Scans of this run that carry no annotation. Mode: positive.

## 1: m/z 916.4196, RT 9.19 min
very strong (over 60%): m/z 103.076 359.028
strong (25 to 60%): m/z 91.058 360.029 429.089
medium (5 to 25%): m/z 89.060 95.016 133.086 147.047 147.102 149.045 167.055 225.043 342.997 361.027 430.089 431.087
weak (up to 5%): m/z 104.079

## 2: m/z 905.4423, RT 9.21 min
very strong (over 60%): m/z 103.076
strong (25 to 60%): m/z 905.443
medium (5 to 25%): m/z 87.045 89.060 91.058 95.016 104.079 133.086 147.047 147.102
weak (up to 5%): m/z 117.092 145.068 195.051 225.043 270.313 285.009 299.062 447.350

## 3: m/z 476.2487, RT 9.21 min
very strong (over 60%): m/z 155.070 433.207
strong (25 to 60%): m/z 200.240
medium (5 to 25%): m/z 90.978 103.077 111.045 173.081 217.110 347.182 389.187 434.212
weak (up to 5%): m/z 126.875 217.091 225.045 291.118 390.186 431.355 467.546

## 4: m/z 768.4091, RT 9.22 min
very strong (over 60%): m/z 103.076
strong (25 to 60%): m/z 147.102
medium (5 to 25%): m/z 89.060 104.079 147.047 167.055 299.061
weak (up to 5%): m/z 87.045 95.016 115.075 117.091 133.086 149.045 191.073 225.043 237.079 300.062 311.097

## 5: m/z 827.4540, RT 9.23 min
very strong (over 60%): m/z 103.076 359.028
strong (25 to 60%): m/z 91.058 429.089
medium (5 to 25%): m/z 89.060 95.016 104.079 133.086 147.047 147.101 149.045 167.055 225.043 342.997 360.029 430.090
weak (up to 5%): m/z 87.045 299.062

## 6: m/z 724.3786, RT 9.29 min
very strong (over 60%): m/z 103.076
strong (25 to 60%): m/z 147.101
medium (5 to 25%): m/z 167.055 207.087 237.079 299.061 311.097
weak (up to 5%): m/z 89.060 91.058 104.079 115.076 147.047 149.045 181.071 225.043 251.113 255.089 281.105

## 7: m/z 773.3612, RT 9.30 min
very strong (over 60%): m/z 103.076 773.362
medium (5 to 25%): m/z 89.060 95.016 104.079 133.086 147.047 147.101
weak (up to 5%): m/z 87.045 91.058 145.068 167.056 191.074 225.042 285.010 299.062 309.279 491.280

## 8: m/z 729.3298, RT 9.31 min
very strong (over 60%): m/z 729.333
strong (25 to 60%): m/z 103.076
medium (5 to 25%): m/z 89.060 147.101 309.278
weak (up to 5%): m/z 87.044 91.058 95.016 104.079 117.091 133.086 145.067 147.047 225.043 285.008 299.063 307.263 447.256

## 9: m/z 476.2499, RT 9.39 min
very strong (over 60%): m/z 155.070 433.207
strong (25 to 60%): m/z 200.240 434.209
medium (5 to 25%): m/z 111.046 156.075 173.081 201.244 217.110 389.188
weak (up to 5%): m/z 90.978 103.076 116.144 129.056 133.954

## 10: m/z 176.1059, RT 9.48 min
very strong (over 60%): m/z 134.071 135.079 176.106
strong (25 to 60%): m/z 82.053 95.061 136.086
medium (5 to 25%): m/z 93.045 94.053 108.068 109.077 110.072 120.056 122.071 135.067 136.074 137.082 149.082 161.082

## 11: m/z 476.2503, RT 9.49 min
very strong (over 60%): m/z 155.070 433.207
strong (25 to 60%): m/z 200.237 434.212
medium (5 to 25%): m/z 111.046 173.083 201.244 217.107 389.188
weak (up to 5%): m/z 78.041 83.051 127.077 129.056 130.161 152.875 156.076 199.099 417.223

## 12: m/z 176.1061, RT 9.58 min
very strong (over 60%): m/z 134.071 135.079
strong (25 to 60%): m/z 82.053 95.061 176.106
medium (5 to 25%): m/z 83.061 93.045 94.053 108.068 110.072 120.056 122.071 135.067 136.074 136.086 137.082 149.082 161.082

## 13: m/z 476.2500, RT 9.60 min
very strong (over 60%): m/z 155.070 200.237 433.206
strong (25 to 60%): m/z 173.083 434.211
medium (5 to 25%): m/z 111.046 156.076 201.244 217.107 389.188 433.152
weak (up to 5%): m/z 85.077 127.077 129.057 200.940 256.137 310.019 390.189

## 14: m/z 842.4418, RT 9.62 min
very strong (over 60%): m/z 103.076
medium (5 to 25%): m/z 89.060 91.058 95.017 104.079 133.088 147.047 147.102 225.043
weak (up to 5%): m/z 87.045 145.070 167.058 191.076 195.054 227.200 285.014 299.066 359.028

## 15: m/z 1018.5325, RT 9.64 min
very strong (over 60%): m/z 103.076
medium (5 to 25%): m/z 89.060 91.058 133.086 147.047 147.102 167.055 239.095 299.062
weak (up to 5%): m/z 87.045 95.016 104.080 115.076 117.091 191.073 221.087 225.043 285.009

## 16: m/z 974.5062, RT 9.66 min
very strong (over 60%): m/z 103.076
strong (25 to 60%): m/z 147.102
medium (5 to 25%): m/z 89.060 91.058 104.079 147.047 167.055 239.095 299.062
weak (up to 5%): m/z 87.045 95.016 115.076 117.091 133.086 191.073 225.043 240.095 285.009

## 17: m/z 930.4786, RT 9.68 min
very strong (over 60%): m/z 103.076
medium (5 to 25%): m/z 89.060 91.058 104.079 147.047 147.101 167.055 239.095 299.061
weak (up to 5%): m/z 87.045 95.016 115.076 133.086 191.073 225.043 237.079 240.095 270.315

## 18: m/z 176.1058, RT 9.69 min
very strong (over 60%): m/z 135.079 176.106
strong (25 to 60%): m/z 82.053 134.071
medium (5 to 25%): m/z 83.061 93.045 94.053 95.061 108.069 120.056 122.071 135.067 136.074 136.086 137.082 149.082 153.090 161.082

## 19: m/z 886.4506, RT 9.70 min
very strong (over 60%): m/z 103.076
medium (5 to 25%): m/z 89.060 91.058 147.047 147.102 167.055 239.095 299.061
weak (up to 5%): m/z 87.045 95.016 104.079 115.075 133.086 159.102 191.073 225.043 237.079 240.095

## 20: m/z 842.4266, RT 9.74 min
very strong (over 60%): m/z 103.076
medium (5 to 25%): m/z 89.060 91.058 104.079 147.047 147.102 167.055 237.079 239.095 299.062
weak (up to 5%): m/z 87.045 95.016 115.076 133.086 191.073 195.050 225.043 309.279

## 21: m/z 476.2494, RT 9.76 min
very strong (over 60%): m/z 155.070 200.237 433.207
strong (25 to 60%): m/z 98.986
medium (5 to 25%): m/z 111.045 173.081 201.241 217.111 389.186 434.210
weak (up to 5%): m/z 83.050 85.077 103.077 129.056 156.075 210.194 217.092 455.175

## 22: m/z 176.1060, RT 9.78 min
very strong (over 60%): m/z 135.079 176.106
strong (25 to 60%): m/z 82.053 95.061 134.071
medium (5 to 25%): m/z 93.045 94.053 108.069 110.072 120.056 122.071 135.067 136.075 136.087 137.082 149.083 153.090 161.082

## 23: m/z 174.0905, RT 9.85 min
very strong (over 60%): m/z 134.071 135.079 174.090
strong (25 to 60%): m/z 82.053 92.037 128.144 133.064
medium (5 to 25%): m/z 83.061 93.045 94.053 95.061 107.061 108.069 111.056 120.056 132.056 136.074 148.087

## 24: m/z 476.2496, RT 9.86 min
very strong (over 60%): m/z 155.070 200.237 433.207
medium (5 to 25%): m/z 98.985 111.045 173.081 201.241 217.110 389.183 434.212
weak (up to 5%): m/z 83.051 85.077 89.061 127.076 129.056 156.075

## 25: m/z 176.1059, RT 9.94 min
very strong (over 60%): m/z 134.071 135.079
strong (25 to 60%): m/z 82.053 176.106
medium (5 to 25%): m/z 83.061 93.045 94.053 95.061 108.069 120.056 122.071 136.074 136.086 137.082 149.082 153.090 161.082
weak (up to 5%): m/z 110.072

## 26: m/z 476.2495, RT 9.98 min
very strong (over 60%): m/z 200.237
strong (25 to 60%): m/z 155.070 433.207
medium (5 to 25%): m/z 173.083 201.241 217.107 389.182 434.211
weak (up to 5%): m/z 85.077 111.045 156.076

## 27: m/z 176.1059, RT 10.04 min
very strong (over 60%): m/z 134.071 135.079
strong (25 to 60%): m/z 82.053 95.061 176.106
medium (5 to 25%): m/z 93.045 94.053 108.069 110.072 120.056 122.071 135.067 136.074 136.086 137.082 149.082 153.090 161.082

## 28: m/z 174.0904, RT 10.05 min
very strong (over 60%): m/z 134.071 135.079 174.090
strong (25 to 60%): m/z 92.037 128.143 133.064
medium (5 to 25%): m/z 82.053 83.061 83.086 93.045 94.053 95.061 107.061 111.056 132.056 136.074 147.079 148.087

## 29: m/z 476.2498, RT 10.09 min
very strong (over 60%): m/z 155.070 200.237
strong (25 to 60%): m/z 433.207
medium (5 to 25%): m/z 111.045 173.081 201.241 217.107 389.187 434.210
weak (up to 5%): m/z 85.077 98.985 129.055 130.160 156.075 261.137

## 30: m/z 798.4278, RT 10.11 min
very strong (over 60%): m/z 103.076
medium (5 to 25%): m/z 87.045 89.060 91.059 95.016 104.079 133.086 147.047 147.102 225.043 299.061 309.279
weak (up to 5%): m/z 145.068 167.056 191.076 310.282 714.501 714.989

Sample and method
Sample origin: Homo sapiens
Acquired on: Q Exactive
Preparation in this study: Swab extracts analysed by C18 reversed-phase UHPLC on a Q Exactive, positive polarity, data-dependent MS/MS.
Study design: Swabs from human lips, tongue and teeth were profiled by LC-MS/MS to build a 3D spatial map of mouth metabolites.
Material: mouth swab
Method: C18 RP-UHPLC, Q Exactive, positive mode
Title: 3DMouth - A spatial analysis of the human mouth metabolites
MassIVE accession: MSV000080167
